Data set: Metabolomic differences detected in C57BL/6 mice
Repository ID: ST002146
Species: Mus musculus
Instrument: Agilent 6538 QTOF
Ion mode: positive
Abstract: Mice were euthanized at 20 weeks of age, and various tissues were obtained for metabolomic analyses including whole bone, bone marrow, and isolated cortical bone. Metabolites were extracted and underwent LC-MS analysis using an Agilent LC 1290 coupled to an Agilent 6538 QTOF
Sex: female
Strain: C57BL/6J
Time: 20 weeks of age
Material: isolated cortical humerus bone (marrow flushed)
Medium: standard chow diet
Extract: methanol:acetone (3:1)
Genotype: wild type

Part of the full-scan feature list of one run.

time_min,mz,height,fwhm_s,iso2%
2.91,415.250,1.0e4,12,-
2.93,112.046,1.7e4,45,-
2.93,166.128,1.2e4,95,-
2.96,266.068,2.0e4,35,-
2.96,221.035,1.3e4,33,9
2.98,205.063,2.7e5,20,1
2.98,139.104,1.2e4,52,-
3.02,227.048,8.9e4,38,-
3.02,295.033,1.4e4,41,-
3.02,508.280,1.2e4,22,-
3.02,560.292,1.1e4,19,-
3.05,552.302,3.1e4,20,-
3.05,160.127,1.2e4,50,-
3.07,544.313,2.8e4,22,-
3.07,371.159,1.5e4,8,-
3.07,357.143,1.5e4,8,-
3.09,244.072,2.1e4,22,-
3.14,481.253,3.1e5,14,5
3.14,497.230,2.8e5,12,11
3.14,476.299,2.2e4,14,-
3.16,504.328,1.0e4,14,-
3.30,206.065,9.1e3,23,-
3.32,526.282,5.2e4,12,-
3.32,363.023,9.8e3,25,-
3.34,520.323,1.1e4,12,-
3.36,363.016,1.0e4,11,-
3.39,541.259,2.3e5,11,12
3.39,525.285,2.1e5,12,-
3.39,542.254,5.5e4,15,-
3.39,137.106,1.8e4,14,-
3.39,527.288,1.1e4,11,-
3.43,560.292,1.2e4,10,-
3.52,103.952,1.3e5,84,-
3.52,105.951,6.5e4,84,-
3.52,122.923,1.1e4,26,-
3.57,242.922,2.5e4,30,-
3.57,158.959,1.2e4,33,-
3.57,116.102,1.1e4,18,-
3.57,564.349,1.1e4,11,-
3.59,585.277,1.5e5,10,14
3.59,226.948,3.7e4,7,-
3.59,582.302,1.4e4,14,-
3.59,637.295,9.3e3,10,-
3.59,453.164,8.5e3,29,-
3.61,574.315,2.9e4,15,-
3.61,566.325,2.6e4,15,-
3.64,122.095,4.0e5,82,-
3.64,569.309,1.8e5,10,6
3.64,136.110,7.7e4,86,-
3.64,108.077,3.8e4,80,-
3.64,150.123,2.5e4,116,-
3.64,216.918,2.3e4,10,-
3.64,232.891,1.8e4,27,-
3.64,162.123,1.4e4,65,-
3.66,120.097,3.0e4,40,-
3.66,588.343,1.3e4,20,-
3.66,121.086,1.2e4,87,-
3.73,104.104,5.3e6,49,-
3.77,112.895,7.7e4,22,-
3.77,114.891,3.9e4,22,-
3.80,162.109,2.5e4,15,-
3.80,116.102,9.1e3,10,-
3.82,120.101,2.6e4,35,-
3.82,596.325,1.6e4,11,-
3.84,266.068,3.2e4,22,-
3.86,629.305,8.7e4,11,15
3.86,613.337,7.0e4,11,7
3.86,112.046,5.0e4,40,-
3.86,282.043,3.1e4,38,-
3.89,106.112,1.4e4,27,-
3.91,248.866,1.1e4,22,-
3.98,207.987,1.5e4,11,-
4.00,132.075,1.4e5,14,-
4.00,192.010,5.8e4,10,8
4.00,176.035,4.7e4,10,-
4.00,138.101,3.2e4,14,-
4.00,610.352,1.1e4,12,-
4.02,618.343,2.2e4,12,-
4.02,626.324,1.2e4,10,-
4.05,154.056,1.3e4,14,-
4.09,316.980,2.0e4,11,-
4.11,169.983,1.2e5,12,5
4.11,185.958,8.1e4,23,14
4.11,657.354,4.0e4,11,-
4.11,332.953,2.6e4,10,-
4.11,148.000,2.5e4,10,-
4.11,126.019,2.3e4,10,-
4.11,479.950,1.0e4,8,-
4.14,673.330,9.3e4,10,15
4.14,657.363,3.9e4,11,10
4.14,348.923,1.5e4,10,-
4.14,340.176,1.1e4,12,-
4.20,648.343,1.6e4,11,-
4.20,640.354,1.4e4,12,-
4.27,102.127,3.2e5,53,-
4.27,167.152,1.8e4,38,-
4.27,176.062,1.3e4,8,-
4.27,242.922,1.1e4,16,-
4.32,258.896,1.0e4,14,-
4.34,103.127,2.5e4,50,-
4.34,122.923,1.9e4,16,-
4.34,321.928,1.1e4,25,-
4.34,337.902,9.6e3,20,-
4.36,717.353,7.4e4,8,16
4.36,201.928,5.7e4,25,-
4.36,701.385,1.8e4,10,-
4.36,203.929,1.2e4,25,-
4.36,362.189,1.1e4,10,-
4.36,670.851,8.6e3,14,-
4.39,670.356,1.3e4,11,-
4.41,200.064,1.0e4,8,-
4.43,162.109,4.8e4,8,-
4.43,207.982,2.8e4,7,-
4.43,139.121,1.1e4,26,-
4.43,354.977,9.1e3,8,-
4.45,132.075,4.1e5,8,-
4.45,192.121,1.4e5,10,-
4.45,176.035,5.0e4,8,-
4.45,188.065,4.5e4,7,-
4.45,114.062,2.0e4,10,-
4.45,345.061,1.3e4,5,-
4.45,339.003,1.3e4,10,-
4.45,146.056,1.1e4,7,-
4.45,329.087,9.8e3,5,-
4.45,323.033,8.8e3,8,-
4.48,332.198,9.1e4,7,2
4.48,310.218,1.2e4,7,-
4.48,193.120,1.1e4,19,-
4.50,120.078,5.3e5,8,-
4.50,103.053,9.6e4,8,-
4.50,166.083,4.3e4,8,-
4.50,176.159,2.6e4,5,-
4.50,118.082,2.1e4,8,-
4.50,210.048,2.1e4,8,-
4.50,131.046,1.6e4,7,-
4.52,107.045,2.8e4,8,-
4.52,119.048,2.6e4,10,-
4.52,226.037,2.1e4,11,-
4.52,147.041,1.5e4,8,-
4.52,242.012,1.5e4,8,-
4.52,692.369,8.6e3,11,-
4.57,376.187,2.9e4,23,-
4.57,684.376,8.6e3,11,-
4.59,112.895,1.3e4,34,-
4.61,453.164,1.1e4,22,-
4.64,761.388,3.5e4,11,19
4.64,745.408,2.9e4,8,-
4.64,384.196,2.9e4,12,-
4.64,392.186,2.1e4,8,-
4.64,453.157,1.3e4,14,-
4.66,170.028,6.8e4,5,-
4.66,154.056,5.0e4,8,-
4.66,114.065,1.5e4,8,-
4.68,132.075,3.5e5,7,-
4.68,229.149,2.2e4,30,-
4.70,182.080,1.7e4,11,-
4.70,208.112,1.5e4,10,-
4.70,310.218,1.2e4,8,-
4.73,776.548,2.7e4,10,-
4.73,210.048,1.4e4,7,-
4.73,798.527,8.8e3,12,-
4.75,136.074,1.0e5,19,-
4.75,165.050,4.6e4,11,-
4.75,748.516,3.9e4,8,-
4.75,774.534,2.2e4,12,-
4.75,226.043,2.2e4,7,-
4.75,460.262,1.2e4,16,11
4.77,752.547,6.3e4,10,-
4.77,724.516,6.2e4,10,-
4.77,172.130,5.8e4,10,-
4.77,750.535,2.5e4,12,-
4.77,746.501,2.1e4,8,-
4.77,133.028,1.4e4,7,-
4.77,772.512,9.9e3,16,-
4.79,792.543,6.5e4,8,-
4.79,814.527,2.0e4,7,34
4.82,768.544,9.0e4,10,17
4.82,100.109,7.4e4,53,-
4.82,790.527,3.4e4,11,-
4.82,764.510,3.2e4,10,-
4.82,766.531,2.1e4,7,-
4.82,387.277,1.8e4,8,-
4.82,812.503,1.2e4,12,-
4.82,786.494,1.0e4,12,-
4.84,728.547,2.6e4,11,-
4.84,726.530,1.8e4,15,-
4.84,754.561,1.8e4,14,-
4.84,174.143,1.5e4,18,-
4.84,796.572,1.1e4,7,-
4.84,762.492,1.0e4,8,-
4.84,347.287,8.6e3,12,-
4.86,365.293,6.7e4,10,3
4.86,702.536,3.3e4,11,-
4.86,700.519,2.7e4,8,-
4.86,414.195,2.1e4,11,-
4.86,485.351,1.4e4,10,-
4.86,805.411,1.2e4,10,-
4.86,137.106,1.2e4,147,-
4.86,288.209,9.9e3,12,-
4.86,722.495,8.3e3,16,-
